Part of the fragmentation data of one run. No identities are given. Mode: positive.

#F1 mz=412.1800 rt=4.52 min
255.149 / 100
366.205 / 60
249.124 / 53
193.130 / 24
367.207 / 18
373.156 / 14
256.155 / 13
221.125 / 12
283.137 / 11
393.184 / 11
374.138 / 11
395.166 / 10
372.121 / 9
370.158 / 9
213.104 / 9
394.166 / 9
373.133 / 9
261.139 / 8
365.192 / 8
297.163 / 8
395.231 / 8
394.203 / 7
331.115 / 7

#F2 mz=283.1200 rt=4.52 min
257.101 / 100
255.146 / 79
240.108 / 71
241.083 / 64
269.110 / 62
242.078 / 61
256.132 / 58
255.098 / 58
243.098 / 52
213.890 / 50
242.115 / 49
267.103 / 46
266.123 / 44
268.161 / 43
268.069 / 41
227.120 / 40
268.134 / 40
256.096 / 39
266.084 / 37
243.075 / 36
254.084 / 35
244.151 / 34
209.094 / 33
240.068 / 33
267.175 / 33
227.152 / 33

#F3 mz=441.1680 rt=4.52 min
294.125 / 100
426.177 / 58
424.189 / 49
231.116 / 44
424.154 / 35
399.165 / 35
426.265 / 35
425.159 / 33
400.161 / 33
422.191 / 30
401.140 / 28
423.165 / 28
426.137 / 26
423.207 / 25
425.225 / 24
384.163 / 23
307.140 / 22
401.089 / 22
403.111 / 21
398.257 / 21

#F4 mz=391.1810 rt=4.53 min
348.226 / 100
277.154 / 72
375.165 / 55
221.165 / 50
376.123 / 49
350.101 / 46
348.170 / 46
349.155 / 44
351.152 / 41
374.164 / 41
364.154 / 37
324.128 / 36
349.218 / 35
362.144 / 34
333.114 / 33
353.115 / 31
351.112 / 31
350.141 / 30
376.155 / 30
377.181 / 29

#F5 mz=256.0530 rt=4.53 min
214.083 / 100
228.102 / 85
153.101 / 71
213.073 / 68
213.092 / 66
238.082 / 48
240.100 / 48
105.069 / 40
238.122 / 38
241.111 / 37
198.091 / 36
214.110 / 31
256.055 / 29
210.090 / 29
212.086 / 27
230.120 / 26
241.077 / 23
202.092 / 23
214.129 / 22
228.132 / 22

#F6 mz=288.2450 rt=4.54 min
272.154 / 100
180.141 / 66
251.049 / 64
270.280 / 64
263.106 / 60
262.125 / 53
273.151 / 52
248.096 / 52
270.114 / 49
263.173 / 49
271.142 / 45
195.114 / 43
273.123 / 39
273.068 / 39
260.097 / 38
245.101 / 37
246.102 / 36
231.124 / 36

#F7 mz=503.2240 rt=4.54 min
485.194 / 100
478.225 / 96
487.204 / 94
460.190 / 87
485.235 / 84
462.160 / 74
331.163 / 73
485.160 / 68
478.246 / 67
486.167 / 63
484.168 / 62
474.249 / 60
488.152 / 57
461.195 / 55
231.069 / 52
458.219 / 52
465.171 / 50
470.158 / 50
338.211 / 50

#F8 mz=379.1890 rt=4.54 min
153.102 / 100
266.138 / 65
324.192 / 29
221.165 / 28
296.093 / 22
249.161 / 20
337.147 / 20
362.136 / 19
364.148 / 17
364.112 / 15
337.099 / 14
336.158 / 14
363.096 / 13
326.207 / 12
305.109 / 12
310.105 / 12
360.126 / 12
340.195 / 11
322.151 / 11
341.097 / 11

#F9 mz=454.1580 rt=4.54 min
413.155 / 100
343.163 / 60
415.155 / 41
425.210 / 36
416.187 / 31
344.167 / 31
414.155 / 24
411.140 / 24
439.161 / 20
427.253 / 19
325.153 / 19
438.272 / 18
426.201 / 18
438.185 / 18
437.218 / 18
356.105 / 18
439.202 / 17
429.191 / 17
437.152 / 16
416.156 / 16
385.160 / 16
382.171 / 16

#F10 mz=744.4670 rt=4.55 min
744.461 / 100
727.265 / 10
703.324 / 9
726.307 / 8
510.330 / 8
711.277 / 7
729.402 / 7
409.140 / 7
728.293 / 7
727.333 / 6
729.273 / 6
726.241 / 6
725.305 / 6
648.191 / 6
698.315 / 6
700.276 / 6
729.220 / 5
592.125 / 5
567.210 / 5
728.365 / 5
594.226 / 5
582.249 / 5
725.219 / 5
717.415 / 5
587.290 / 5
393.193 / 5
681.287 / 5

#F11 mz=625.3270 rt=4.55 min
311.166 / 100
608.243 / 99
293.156 / 99
609.352 / 83
283.168 / 62
265.159 / 59
592.357 / 55
610.267 / 44
607.262 / 38
610.366 / 37
295.171 / 36
609.214 / 34
607.326 / 34
147.082 / 34
607.290 / 33
185.095 / 31
86.094 / 31
586.234 / 31
608.184 / 30
606.234 / 29
609.247 / 28
585.184 / 28
173.096 / 28
607.229 / 28
585.140 / 27
340.115 / 27
151.074 / 26
593.370 / 26

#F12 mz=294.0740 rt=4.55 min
294.071 / 100
254.079 / 50
265.125 / 42
253.102 / 28
251.175 / 27
280.086 / 25
237.086 / 23
267.068 / 20
278.079 / 19
279.118 / 19
253.137 / 18
276.106 / 18
268.131 / 18
238.100 / 18
281.096 / 18
280.134 / 17
255.109 / 17
279.095 / 17
277.129 / 16
216.063 / 16
275.118 / 15
269.136 / 15
278.116 / 14
247.086 / 14
251.097 / 14
252.069 / 14
266.129 / 14
281.076 / 14

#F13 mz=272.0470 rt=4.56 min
244.096 / 100
229.072 / 52
230.080 / 37
201.085 / 37
228.065 / 32
216.104 / 31
201.075 / 28
230.113 / 21
205.098 / 19
228.110 / 19
190.978 / 19
244.139 / 18
254.079 / 17
167.116 / 16
231.122 / 16
202.083 / 15
245.113 / 15
217.089 / 15
232.003 / 15
202.114 / 14
229.118 / 14
189.094 / 14
256.109 / 13
253.087 / 12
256.133 / 12
91.056 / 12

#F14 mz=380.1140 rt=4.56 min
364.152 / 100
230.082 / 99
362.134 / 80
240.201 / 75
337.154 / 72
362.167 / 63
363.159 / 59
292.169 / 55
365.185 / 55
340.110 / 52
336.122 / 50
365.143 / 46
324.195 / 44
291.112 / 44
363.124 / 43
240.189 / 42
339.144 / 42

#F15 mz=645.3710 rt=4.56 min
645.377 / 100
627.368 / 76
295.169 / 60
628.370 / 30
609.356 / 18
626.357 / 14
591.344 / 14
296.172 / 11
610.363 / 10
629.368 / 8
592.347 / 7
185.097 / 6
313.180 / 5
277.160 / 3
573.336 / 3
237.129 / 3
297.177 / 2
121.065 / 2
627.235 / 2
628.226 / 2
416.263 / 2
611.333 / 2
629.269 / 2
630.279 / 2
611.366 / 2
626.222 / 2
593.371 / 1
568.257 / 1

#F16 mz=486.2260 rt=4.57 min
486.229 / 100
469.169 / 27
470.152 / 26
468.239 / 23
330.165 / 22
469.242 / 22
160.074 / 20
468.191 / 19
470.191 / 18
444.183 / 17
445.234 / 16
460.216 / 14
471.206 / 14
471.250 / 13
447.159 / 13
453.244 / 12

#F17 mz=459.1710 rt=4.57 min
349.231 / 100
303.225 / 27
236.146 / 12
348.229 / 11
190.140 / 9
414.239 / 7
444.180 / 5
414.153 / 4
444.160 / 4
331.219 / 4
417.189 / 4
418.235 / 4
418.179 / 3
235.150 / 3
399.172 / 3
441.169 / 3
443.164 / 3
418.139 / 3
441.144 / 3
251.190 / 3
444.216 / 3

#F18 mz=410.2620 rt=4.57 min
410.263 / 100
363.230 / 35
352.229 / 29
394.148 / 25
279.174 / 23
370.107 / 23
367.199 / 22
392.151 / 22
297.151 / 18
350.142 / 18
392.175 / 18
395.206 / 18
382.201 / 17
393.164 / 16
393.131 / 16
391.207 / 16
369.113 / 16
369.173 / 15
370.119 / 15
298.110 / 15
395.115 / 15
145.099 / 14
140.144 / 14
372.148 / 14
350.183 / 14

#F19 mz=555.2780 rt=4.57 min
514.222 / 100
555.276 / 63
513.232 / 49
468.220 / 40
515.224 / 28
516.220 / 18
469.213 / 16
410.233 / 13
467.218 / 12
537.173 / 11
356.315 / 11
512.228 / 10
537.258 / 9
539.272 / 9
355.127 / 9
439.225 / 9
470.215 / 9
539.218 / 9
516.145 / 8
411.231 / 7
536.208 / 7
538.211 / 6
517.207 / 6

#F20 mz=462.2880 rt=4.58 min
349.231 / 100
303.224 / 26
236.147 / 18
348.228 / 18
350.235 / 17
190.141 / 9
422.173 / 8
218.137 / 6
331.220 / 6
251.194 / 5
422.220 / 4
304.230 / 4
324.185 / 3
277.155 / 2
138.110 / 2
351.234 / 2

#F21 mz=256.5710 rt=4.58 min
217.101 / 100
241.103 / 88
242.073 / 82
228.104 / 75
200.108 / 63
240.109 / 52
214.090 / 51
215.115 / 51
241.086 / 49
242.117 / 47
213.095 / 47
215.070 / 47
216.089 / 47
199.100 / 40
188.102 / 39
228.074 / 38
197.096 / 36
200.071 / 36
229.123 / 35
242.098 / 35
240.092 / 34
213.077 / 34
229.096 / 32

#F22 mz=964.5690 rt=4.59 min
510.223 / 100
512.227 / 64
511.231 / 31
437.231 / 29
509.223 / 23
465.227 / 21
464.220 / 19
492.215 / 19
466.227 / 16
410.173 / 12
483.239 / 12
438.233 / 10
482.233 / 10
821.479 / 9
463.210 / 9
412.187 / 8
396.157 / 7
511.203 / 7
468.177 / 7
351.136 / 6
422.220 / 6
508.230 / 6
369.146 / 5
422.168 / 5
484.239 / 4
366.188 / 4
469.178 / 4
353.108 / 4

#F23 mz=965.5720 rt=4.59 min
512.227 / 100
510.226 / 67
511.229 / 20
509.222 / 17
513.230 / 16
437.238 / 14
464.220 / 11
492.214 / 11
465.221 / 11
483.234 / 10
466.230 / 8
353.119 / 8
422.219 / 7
410.174 / 7
422.176 / 6
412.189 / 6
468.182 / 6
463.216 / 5
438.236 / 5
482.233 / 5
965.564 / 5
394.178 / 4
352.141 / 4
369.148 / 3
351.139 / 3
511.259 / 3
396.152 / 3
397.141 / 3

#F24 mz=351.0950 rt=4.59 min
305.127 / 100
294.184 / 55
306.134 / 20
335.097 / 14
333.127 / 12
335.138 / 12
309.151 / 11
158.060 / 10
294.112 / 10
266.147 / 10
334.143 / 9
308.135 / 9
294.150 / 9
322.105 / 8
332.134 / 8
336.117 / 8
311.170 / 8
310.143 / 8
309.113 / 8
307.107 / 7
310.102 / 7
313.108 / 7
191.158 / 7
332.165 / 6
186.089 / 6
333.149 / 6
337.126 / 6

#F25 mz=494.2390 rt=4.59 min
494.236 / 100
453.158 / 23
477.210 / 22
476.192 / 22
478.297 / 19
478.140 / 18
479.195 / 17
415.178 / 17
476.219 / 17
414.170 / 16
478.237 / 16
448.131 / 15
452.196 / 14
475.181 / 13
449.198 / 13
476.305 / 13
479.482 / 13
436.133 / 13

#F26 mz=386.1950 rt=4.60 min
367.228 / 100
344.189 / 86
360.122 / 85
370.100 / 72
357.124 / 70
369.126 / 66
348.140 / 63
325.182 / 60
359.138 / 59
345.177 / 53
367.160 / 51
346.119 / 48
327.113 / 47
343.109 / 44

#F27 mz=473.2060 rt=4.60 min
273.161 / 100
455.219 / 48
171.043 / 43
201.055 / 35
203.072 / 31
309.118 / 30
432.172 / 24
293.118 / 21
356.199 / 21
281.117 / 21
456.173 / 20
456.211 / 20
265.159 / 19
431.145 / 18
321.112 / 18
266.158 / 17
361.171 / 16
455.184 / 15
229.120 / 15
458.153 / 15
458.201 / 15
455.147 / 15
282.109 / 14
416.145 / 14
456.134 / 14
445.210 / 13

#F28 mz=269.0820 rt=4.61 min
269.083 / 100
201.101 / 40
251.069 / 18
187.086 / 18
226.111 / 17
227.077 / 13
241.137 / 11
227.110 / 10
211.088 / 9
228.102 / 8
202.108 / 7
242.131 / 7
230.089 / 7
226.091 / 7
252.106 / 7
255.061 / 6
228.066 / 6
253.095 / 6
255.107 / 6
227.122 / 6
158.083 / 6
213.090 / 6
241.121 / 6
209.134 / 6
240.107 / 5
243.097 / 5
244.131 / 5

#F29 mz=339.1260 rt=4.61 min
339.128 / 100
296.124 / 20
324.120 / 18
323.124 / 18
301.073 / 15
297.159 / 15
321.134 / 14
295.132 / 14
245.129 / 13
310.139 / 13
215.113 / 13
298.111 / 12
297.118 / 12
297.186 / 11
320.125 / 10
257.087 / 10
293.154 / 10
257.124 / 10
320.083 / 10
269.107 / 9
282.094 / 9
325.143 / 8
311.141 / 8
209.128 / 8
323.159 / 8
323.192 / 8
294.121 / 8
321.111 / 8

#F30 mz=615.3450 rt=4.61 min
267.173 / 100
285.185 / 42
598.229 / 27
597.275 / 22
268.178 / 21
586.195 / 19
600.214 / 19
599.287 / 19
599.226 / 18
597.184 / 17
573.230 / 17
586.252 / 16
597.220 / 16
597.310 / 15
239.175 / 15
573.168 / 14
596.305 / 14
574.214 / 13
325.167 / 13
596.215 / 13
572.195 / 12
175.072 / 12
422.148 / 12
600.274 / 12

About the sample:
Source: Lecanicillium psalliotae
Acquired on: Xevo TQ MS
Sample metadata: strain: H35; medium: coffee
Dataset: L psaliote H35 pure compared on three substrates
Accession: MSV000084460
